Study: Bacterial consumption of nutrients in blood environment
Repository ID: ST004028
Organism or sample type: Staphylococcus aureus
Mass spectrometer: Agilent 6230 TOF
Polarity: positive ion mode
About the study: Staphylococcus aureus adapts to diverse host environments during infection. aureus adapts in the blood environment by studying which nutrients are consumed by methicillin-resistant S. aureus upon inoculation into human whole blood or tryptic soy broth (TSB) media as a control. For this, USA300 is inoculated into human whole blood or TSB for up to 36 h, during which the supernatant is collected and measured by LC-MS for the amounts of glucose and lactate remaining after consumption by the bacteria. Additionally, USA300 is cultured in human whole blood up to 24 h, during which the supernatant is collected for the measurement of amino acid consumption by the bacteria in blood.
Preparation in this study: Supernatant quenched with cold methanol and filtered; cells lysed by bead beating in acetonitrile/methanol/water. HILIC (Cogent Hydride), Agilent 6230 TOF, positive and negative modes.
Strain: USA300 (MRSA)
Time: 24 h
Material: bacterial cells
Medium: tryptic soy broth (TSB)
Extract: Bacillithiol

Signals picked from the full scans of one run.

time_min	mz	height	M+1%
20.53	91.074	8.7e3	-
20.60	305.121	7.7e3	-
20.62	285.089	6.4e3	-
20.63	103.123	1.1e4	-
20.65	305.127	7.5e3	-
20.67	150.126	6.4e3	-
20.68	91.075	8.3e3	-
20.72	112.060	6.1e3	-
20.83	360.168	6.3e3	-
20.87	227.127	7.6e3	-
20.88	177.091	9.5e3	-
20.90	178.134	8.6e3	-
20.90	285.089	6.5e3	-
20.97	245.063	6.3e3	-
21.03	193.158	6.5e3	-
21.08	150.124	6.5e3	-
21.13	285.086	6.5e3	-
21.15	209.081	6.5e3	-
21.17	195.121	6.8e3	-
21.18	242.092	1.5e4	-
21.18	224.095	6.3e3	-
21.28	83.052	1.9e4	-
21.32	177.088	8.8e3	-
21.37	177.091	9.8e3	-
21.38	500.694	7.6e3	-
21.47	103.124	1.0e4	-
21.55	242.092	1.5e4	-
21.55	184.095	1.1e4	-
21.55	500.693	8.3e3	-
21.60	150.126	6.3e3	-
21.63	245.059	7.1e3	-
21.67	305.121	6.5e3	-
21.68	195.113	5.8e3	-
21.73	178.135	8.3e3	-
21.75	177.090	9.5e3	-
21.75	243.059	8.0e3	-
21.82	184.091	1.2e4	-
21.83	91.071	7.7e3	-
21.90	500.693	7.5e3	-
21.93	209.081	7.2e3	-
21.93	245.060	6.3e3	-
21.95	227.127	7.7e3	-
22.00	242.091	1.6e4	-
22.02	178.134	8.2e3	-
22.03	243.057	8.1e3	-
22.03	217.012	5.8e3	-
22.07	120.068	7.3e3	-
22.08	224.096	6.5e3	-
22.08	115.118	5.9e3	-
22.10	184.094	1.2e4	-
22.10	103.124	1.1e4	-
22.10	91.073	1.0e4	-
22.12	184.091	1.1e4	-
22.20	500.694	7.9e3	-
22.25	242.092	1.5e4	-
22.32	305.122	7.1e3	-
22.32	245.054	7.0e3	-
22.40	195.118	6.8e3	-
22.42	178.132	8.9e3	-
22.43	500.694	8.0e3	-
22.43	224.095	6.4e3	-
22.47	103.092	2.5e4	-
22.47	242.090	1.6e4	-
22.47	150.126	6.5e3	-
22.47	280.194	5.9e3	-
22.53	227.126	6.9e3	-
22.58	285.089	7.2e3	-
22.60	224.105	5.8e3	-
22.65	360.169	5.9e3	-
22.70	209.083	6.6e3	-
22.70	245.055	6.4e3	-
22.73	195.114	6.3e3	-
22.73	112.059	5.8e3	-
22.75	184.094	1.1e4	-
22.77	243.114	8.6e3	-
22.80	243.057	8.0e3	-
22.80	170.090	6.3e3	-
22.82	103.124	1.0e4	-
22.85	195.121	7.2e3	-
22.93	209.080	6.3e3	-
22.93	224.102	5.9e3	-
22.97	184.092	1.0e4	-
22.97	178.134	9.7e3	-
23.02	224.096	6.4e3	-
23.02	245.056	6.1e3	-
23.18	103.123	1.0e4	-
23.21	217.016	6.2e3	-
23.23	305.127	7.9e3	-
23.23	153.079	6.6e3	-
23.31	285.090	6.2e3	-
23.35	184.091	1.1e4	-
23.35	178.135	8.9e3	-
23.35	258.045	7.6e3	-
23.35	245.060	6.0e3	-
23.36	500.694	8.9e3	-
23.40	209.083	7.0e3	-
23.46	217.018	6.0e3	-
23.50	305.129	7.9e3	-
23.50	224.096	5.8e3	-
23.55	195.119	6.6e3	-
23.58	360.167	6.4e3	-
23.58	285.089	6.2e3	-
23.66	305.129	7.0e3	-
23.80	285.092	7.2e3	-
23.86	184.091	1.0e4	-
23.91	500.694	8.3e3	-
